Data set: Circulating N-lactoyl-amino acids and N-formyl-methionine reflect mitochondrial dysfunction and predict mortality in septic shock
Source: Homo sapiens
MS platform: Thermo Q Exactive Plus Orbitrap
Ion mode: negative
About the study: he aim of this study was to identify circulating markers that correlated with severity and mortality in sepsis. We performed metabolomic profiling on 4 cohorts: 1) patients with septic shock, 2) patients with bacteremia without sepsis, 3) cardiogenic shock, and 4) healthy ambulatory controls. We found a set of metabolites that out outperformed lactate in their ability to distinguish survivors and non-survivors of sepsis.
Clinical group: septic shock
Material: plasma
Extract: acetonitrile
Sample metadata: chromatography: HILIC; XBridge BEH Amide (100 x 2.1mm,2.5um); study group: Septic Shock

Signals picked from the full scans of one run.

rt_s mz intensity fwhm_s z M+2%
265 127.040 1.2e5 7 - -
265 184.013 8.7e4 10 - -
265 203.056 7.7e4 7 - -
265 247.063 6.1e4 5 - -
265 265.075 6.1e4 12 - -
265 873.825 3.7e4 8 - -
266 797.828 4.7e5 12 1 -
266 212.090 4.2e5 6 - -
266 857.850 3.3e5 18 1 -
266 833.805 3.1e5 10 1 31
266 225.113 2.6e5 7 1 -
266 859.830 2.2e5 11 1 -
266 131.084 2.0e5 7 - -
266 219.077 1.5e5 7 - -
266 170.079 1.4e5 6 - -
266 879.831 1.1e5 7 - -
266 90.428 6.2e4 5 - -
266 156.066 5.9e4 7 - -
266 155.108 4.9e4 6 - -
266 187.061 4.5e4 23 - -
266 235.072 4.5e4 5 - -
266 265.044 4.0e4 8 - -
266 981.853 4.0e4 7 - -
266 291.124 3.9e4 5 - -
268 172.061 8.1e4 6 - -
268 194.906 7.9e4 10 - -
268 963.813 4.4e4 6 - -
268 119.044 4.3e4 13 - -
268 915.809 3.6e4 5 - -
268 188.046 3.5e4 6 - -
268 855.786 3.5e4 7 - -
268 939.771 3.4e4 6 - -
268 265.019 3.3e4 10 - -
269 300.084 7.1e4 5 - -
269 223.097 6.0e4 6 - -
269 351.177 4.5e4 6 - -
270 381.151 6.9e5 6 1 -
270 936.916 6.0e5 5 1 -
270 567.317 2.7e5 10 1 -
270 335.649 9.0e4 10 - -
270 100.986 8.5e4 10 - -
270 282.156 5.7e4 7 - -
270 328.984 4.4e4 5 - -
270 262.955 3.7e4 5 - -
270 240.974 3.7e4 11 - -
270 589.300 3.6e4 6 - -
270 117.929 3.4e4 7 - -
270 156.965 3.3e4 6 - -
271 260.023 8.5e5 10 - -
271 133.051 6.6e5 6 - -
271 283.078 3.7e5 7 - -
271 116.928 3.7e5 8 - -
271 211.082 3.4e5 7 - -
271 181.009 2.9e5 8 - -
271 282.005 2.8e5 5 - -
271 116.972 2.2e5 8 - -
271 220.083 1.6e5 13 - -
271 223.020 1.3e5 11 - -
271 246.981 1.3e5 7 - -
271 249.079 1.2e5 8 - -
271 204.970 1.0e5 6 - -
271 263.012 7.6e4 7 - -
271 118.969 7.4e4 8 - -
271 194.067 7.0e4 5 - -
271 280.104 6.8e4 7 - -
271 252.089 5.9e4 5 - -
271 141.011 4.5e4 12 - -
271 222.937 4.2e4 6 - -
271 182.989 3.9e4 8 - -
272 311.115 3.6e5 5 - -
272 99.007 3.0e5 12 - -
272 124.001 2.8e5 43 - -
272 93.046 2.7e5 5 - -
272 268.104 1.8e5 4 - -
272 233.057 1.3e5 12 - -
272 914.923 9.2e4 5 - -
272 100.077 6.8e4 5 - -
272 94.925 5.9e4 8 - -
272 126.056 5.8e4 6 - -
272 134.047 4.9e4 31 - -
272 380.137 4.8e4 5 - -
272 309.100 4.7e4 18 - -
272 565.302 3.8e4 7 - -
272 157.037 3.7e4 14 - -
272 200.042 3.6e4 10 - -
274 337.125 7.0e5 5 1 -
274 142.051 6.7e5 8 1 -
274 340.125 4.8e5 6 1 -
274 279.089 4.3e5 6 - -
274 300.112 4.0e5 6 1 -
274 138.017 3.6e5 5 - -
274 230.047 2.0e5 5 - -
274 287.068 2.0e5 4 - -
274 134.895 1.9e5 14 - -
274 188.036 1.9e5 6 - -
274 278.093 1.3e5 5 - -
274 185.012 9.7e4 6 - -
274 363.123 7.4e4 5 - -
274 322.009 6.3e4 4 - -
274 173.026 5.7e4 5 - -
274 205.119 4.7e4 5 - -
274 176.056 4.0e4 8 - -
274 193.035 3.7e4 14 - -
274 117.032 3.2e4 6 - -
275 258.075 5.8e5 5 - -
275 150.039 3.9e5 10 - -
275 371.149 2.8e5 6 - -
275 96.970 2.3e5 26 - -
275 120.996 1.8e5 7 - -
275 260.072 1.6e5 5 - -
275 342.140 1.6e5 4 - -
275 365.120 1.6e5 5 - -
275 339.141 1.1e5 6 - -
275 451.987 1.1e5 4 - -
275 217.052 9.5e4 5 - -
275 498.013 7.2e4 11 - -
275 262.019 3.6e4 7 - -
275 161.009 3.6e4 34 - -
276 222.098 5.2e5 7 - -
276 102.020 4.0e5 10 - -
276 434.021 3.8e5 11 - -
276 82.030 2.1e5 11 - -
276 223.009 1.9e5 6 - -
276 100.041 1.7e5 13 - -
276 119.031 1.5e5 8 - -
276 255.035 1.1e5 7 - -
276 265.055 5.7e4 6 - -
276 194.046 3.7e4 16 - -
277 789.064 2.8e5 6 1 23
277 430.005 2.5e5 9 - -
277 147.066 2.0e5 6 - -
277 259.013 1.7e5 5 - -
277 745.074 1.5e5 5 1 -
277 874.153 1.4e5 6 - -
277 303.668 1.4e5 6 2 -
277 119.039 1.3e5 8 - -
277 132.996 1.3e5 9 - -
277 811.046 1.2e5 7 - -
277 211.001 1.1e5 4 - -
277 476.032 8.8e4 9 - -
277 118.991 6.2e4 6 - -
277 431.984 6.0e4 9 - -
277 334.062 6.0e4 7 - -
277 306.049 6.0e4 6 - -
277 240.022 5.9e4 6 - -
277 150.002 5.5e4 6 - -
277 167.003 5.4e4 5 - -
277 525.123 5.3e4 7 - -
277 127.051 5.1e4 9 - -
277 167.028 4.8e4 5 - -
277 132.030 4.4e4 9 - -
277 235.046 4.2e4 12 - -
277 94.030 3.8e4 27 - -
277 285.033 3.4e4 5 - -
277 141.023 3.4e4 8 - -
277 136.991 3.4e4 32 - -
278 437.034 8.4e5 6 1 9
278 410.060 6.1e5 6 1 9
278 212.002 4.8e5 6 - -
278 316.051 4.7e5 6 1 -
278 171.041 4.1e5 6 - -
278 319.020 4.0e5 7 - -
278 157.025 3.8e5 5 - -
278 368.049 3.7e5 7 1 -
278 124.022 3.2e5 6 - -
278 195.034 2.9e5 6 - -
278 282.996 2.9e5 5 - -
278 393.045 2.8e5 6 1 -
278 113.036 2.2e5 7 - -
278 168.012 2.0e5 6 - -
278 366.033 1.9e5 5 - -
278 215.104 1.8e5 7 - -
278 113.061 1.7e5 5 - -
278 199.059 1.6e5 12 - -
278 163.008 1.6e5 7 - -
278 208.006 1.5e5 7 - -
278 110.007 1.4e5 7 - -
278 299.098 1.3e5 9 - -
278 156.053 1.3e5 12 - -
278 123.997 1.2e5 7 - -
278 440.034 1.2e5 6 - -
278 153.997 1.1e5 7 - -
278 98.007 1.0e5 5 - -
278 318.012 9.9e4 7 - -
278 282.066 9.6e4 5 - -
278 892.926 8.5e4 7 - -
278 244.031 8.3e4 6 - -
278 522.123 8.0e4 5 - -
278 217.119 6.5e4 6 - -
278 164.016 6.0e4 5 - -
278 157.050 5.8e4 8 - -
278 257.017 5.7e4 6 - -
278 324.059 5.7e4 7 - -
278 187.109 5.7e4 8 - -
278 122.989 5.5e4 6 - -
278 196.994 5.2e4 9 - -
278 408.061 5.1e4 6 - -
278 286.041 4.6e4 5 - -
278 906.142 4.5e4 5 - -
278 376.072 4.4e4 5 - -
